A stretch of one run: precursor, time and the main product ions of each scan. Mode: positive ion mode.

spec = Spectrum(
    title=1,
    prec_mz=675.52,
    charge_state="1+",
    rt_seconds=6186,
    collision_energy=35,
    data=[(657.818, 3), (615.622, 8), (588.692, 3), (587.571, 100), (565.600, 6), (559.588, 8), (515.449, 2), (493.439, 3), (447.507, 8), (419.378, 46), (383.302, 2), (321.389, 9), (293.266, 34)]
)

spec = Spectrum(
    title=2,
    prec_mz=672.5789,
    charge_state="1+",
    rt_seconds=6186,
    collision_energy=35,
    data=[(656.149, 100), (654.773, 11), (645.658, 13), (585.417, 24), (569.675, 19), (567.839, 20), (567.077, 20), (557.480, 23), (543.313, 16), (515.666, 11), (475.232, 18), (473.254, 11), (445.428, 25), (431.374, 17), (381.458, 12), (360.373, 14), (329.094, 12), (300.336, 12)]
)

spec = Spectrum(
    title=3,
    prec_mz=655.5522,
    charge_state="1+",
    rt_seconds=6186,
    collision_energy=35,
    data=[(639.571, 12), (638.931, 100), (637.832, 24), (625.424, 10), (611.097, 38), (589.611, 13), (574.765, 11), (565.984, 8), (537.251, 23), (527.368, 14), (521.548, 13), (491.463, 10), (466.522, 12), (414.850, 14), (383.695, 9), (375.958, 8), (301.210, 12), (235.268, 8)]
)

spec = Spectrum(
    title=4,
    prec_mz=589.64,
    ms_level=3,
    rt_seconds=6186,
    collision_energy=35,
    data=[(533.679, 61), (363.266, 49), (334.535, 100), (323.459, 68), (305.171, 25), (278.385, 15), (177.775, 32)]
)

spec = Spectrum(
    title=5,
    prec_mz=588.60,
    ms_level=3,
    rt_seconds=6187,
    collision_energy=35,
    data=[(544.565, 19), (533.674, 34), (474.371, 16), (430.950, 37), (362.317, 12), (334.377, 31), (333.187, 6), (323.336, 8), (322.290, 48), (303.786, 16), (294.357, 31), (293.414, 100), (277.291, 5), (276.140, 23)]
)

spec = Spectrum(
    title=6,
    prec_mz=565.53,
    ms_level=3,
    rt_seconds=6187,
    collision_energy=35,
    data=[(547.773, 7), (542.972, 5), (453.577, 5), (309.511, 18), (281.284, 16), (271.095, 11), (263.499, 15), (253.641, 14), (252.978, 100), (245.512, 5), (235.369, 66), (217.154, 30), (193.268, 3), (189.048, 12), (177.038, 6), (174.873, 4), (171.205, 4), (161.090, 19)]
)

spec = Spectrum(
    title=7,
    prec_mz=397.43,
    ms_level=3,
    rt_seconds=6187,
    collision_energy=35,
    data=[(285.193, 6), (281.112, 3), (270.976, 11), (253.181, 100), (235.274, 39), (217.258, 34), (207.098, 10), (188.853, 3), (179.428, 4), (178.750, 2), (164.925, 6), (161.131, 6), (150.924, 7), (146.898, 4), (134.972, 5), (133.110, 4), (127.067, 3), (120.956, 3)]
)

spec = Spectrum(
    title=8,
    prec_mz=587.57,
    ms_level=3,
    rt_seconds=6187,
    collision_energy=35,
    data=[(531.634, 41), (429.508, 8), (361.214, 6), (333.335, 100), (321.645, 14), (293.360, 41), (291.653, 21), (263.283, 7)]
)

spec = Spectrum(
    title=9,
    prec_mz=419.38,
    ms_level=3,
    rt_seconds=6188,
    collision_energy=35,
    data=[(363.409, 51), (333.462, 29), (303.092, 59), (293.194, 100), (275.331, 80), (263.296, 67), (211.284, 19)]
)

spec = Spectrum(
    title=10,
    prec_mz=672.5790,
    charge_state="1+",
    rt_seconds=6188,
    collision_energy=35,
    data=[(655.273, 66), (654.148, 65), (652.973, 12), (637.136, 11), (567.617, 44), (566.571, 100), (565.764, 20), (494.559, 5), (465.330, 5), (426.367, 5), (399.390, 15), (398.324, 58), (397.358, 42), (385.410, 10), (384.318, 28), (383.381, 22), (355.322, 7), (217.142, 5)]
)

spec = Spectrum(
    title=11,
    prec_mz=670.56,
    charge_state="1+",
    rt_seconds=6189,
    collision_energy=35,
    data=[(653.283, 26), (652.616, 18), (651.637, 6), (593.679, 3), (565.581, 100), (537.590, 5), (493.485, 8), (465.505, 3), (441.445, 3), (425.390, 5), (397.411, 65), (383.364, 30), (355.317, 11)]
)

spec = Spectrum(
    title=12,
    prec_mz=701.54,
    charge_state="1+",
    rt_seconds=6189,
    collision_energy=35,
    data=[(683.483, 4), (641.736, 4), (637.519, 4), (613.677, 100), (612.858, 10), (591.505, 4), (585.519, 51), (549.472, 6), (473.458, 23), (447.539, 9), (445.454, 3), (419.436, 42), (381.369, 7), (355.323, 6), (321.345, 9), (319.300, 28), (293.243, 35), (291.327, 3)]
)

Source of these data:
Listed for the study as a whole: food metagenome, blank sample
Instrument: LTQ-FT (Thermo Fisher Scientific)
This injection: organism: food metagenome; food: Cheese (Parmesan)
Study: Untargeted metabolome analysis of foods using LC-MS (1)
